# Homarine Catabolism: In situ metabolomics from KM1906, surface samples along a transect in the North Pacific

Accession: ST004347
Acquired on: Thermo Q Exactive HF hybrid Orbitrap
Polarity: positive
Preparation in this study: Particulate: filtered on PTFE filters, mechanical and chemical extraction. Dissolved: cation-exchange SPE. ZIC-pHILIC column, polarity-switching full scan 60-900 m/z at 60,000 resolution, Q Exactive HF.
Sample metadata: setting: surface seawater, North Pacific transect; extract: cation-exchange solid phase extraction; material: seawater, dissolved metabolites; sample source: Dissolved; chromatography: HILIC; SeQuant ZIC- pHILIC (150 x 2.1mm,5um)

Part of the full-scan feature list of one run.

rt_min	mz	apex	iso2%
5.90	167.107	2.5e4	-
5.90	190.069	2.4e4	-
5.90	218.212	2.3e4	-
5.90	209.154	1.7e4	-
5.91	121.072	3.6e4	-
5.91	187.126	3.0e4	-
5.91	314.147	2.5e4	-
5.91	129.102	2.4e4	-
5.91	155.118	2.2e4	-
5.93	140.959	3.2e4	-
5.93	493.327	2.1e4	-
5.93	318.300	1.9e4	-
5.93	259.170	1.9e4	-
5.93	234.134	1.6e4	-
5.94	102.067	5.4e4	-
5.94	708.512	3.7e4	-
5.94	398.374	3.0e4	-
5.94	237.100	2.6e4	-
5.94	356.280	2.2e4	-
5.94	124.112	1.9e4	-
5.94	452.395	1.6e4	-
5.94	200.071	1.6e4	-
5.96	80.050	8.1e4	-
5.96	118.123	7.0e4	-
5.96	126.055	6.0e4	-
5.96	230.045	3.4e4	-
5.96	137.056	2.9e4	-
5.96	101.060	2.5e4	-
5.96	355.935	2.1e4	-
5.96	186.185	2.0e4	-
5.96	274.122	1.9e4	-
5.96	469.939	1.8e4	-
5.96	231.159	1.8e4	-
5.96	552.872	1.7e4	-
5.96	447.347	1.5e4	-
5.97	195.027	5.4e4	-
5.97	107.061	4.0e4	-
5.97	164.136	3.5e4	-
5.97	84.056	3.0e4	-
5.97	114.067	2.5e4	-
5.97	120.081	2.4e4	-
5.97	127.125	2.4e4	-
5.97	186.197	2.3e4	-
5.97	311.020	2.2e4	-
5.97	114.055	2.1e4	-
5.97	401.887	1.9e4	-
5.97	73.040	1.8e4	-
5.97	350.326	1.6e4	-
5.99	128.107	2.8e4	-
5.99	230.065	2.4e4	-
5.99	198.149	2.4e4	-
5.99	70.041	2.2e4	-
5.99	125.096	2.1e4	-
6.00	85.051	3.9e4	-
6.00	123.056	3.2e4	-
6.00	113.035	2.5e4	-
6.02	156.150	3.1e4	-
6.02	243.207	2.2e4	-
6.02	432.238	1.8e4	-
6.02	338.056	1.8e4	-
6.02	136.062	1.6e4	-
6.03	128.131	9.9e4	-
6.03	96.056	4.3e4	-
6.03	164.045	4.0e4	-
6.03	120.056	3.6e4	-
6.03	288.290	3.0e4	-
6.03	324.217	2.6e4	-
6.03	153.066	2.2e4	-
6.03	131.163	1.8e4	-
6.03	159.022	1.8e4	-
6.03	306.181	1.6e4	-
6.03	242.158	1.6e4	-
6.05	108.045	4.1e4	-
6.05	183.149	2.1e4	-
6.05	208.935	2.1e4	-
6.05	316.188	1.8e4	-
6.05	438.379	1.6e4	-
6.05	327.079	1.6e4	-
6.05	112.112	1.5e4	-
6.05	160.097	1.5e4	-
6.07	69.045	3.4e4	-
6.07	388.212	3.0e4	-
6.07	186.066	2.7e4	-
6.08	382.877	2.0e4	-
6.08	208.181	1.7e4	-
6.08	170.154	1.6e4	-
6.10	125.090	5.1e4	-
6.10	180.102	1.9e4	-
6.10	137.107	1.8e4	-
6.11	159.030	3.0e4	-
6.11	104.107	1.8e4	-
6.13	73.065	2.0e4	-
6.13	123.117	1.9e4	-
6.13	284.295	1.8e4	-
6.13	132.121	1.7e4	-
6.13	337.330	1.6e4	-
6.14	93.041	5.0e4	-
6.14	278.212	1.9e4	-
6.14	190.069	1.7e4	-
6.14	227.283	1.7e4	-
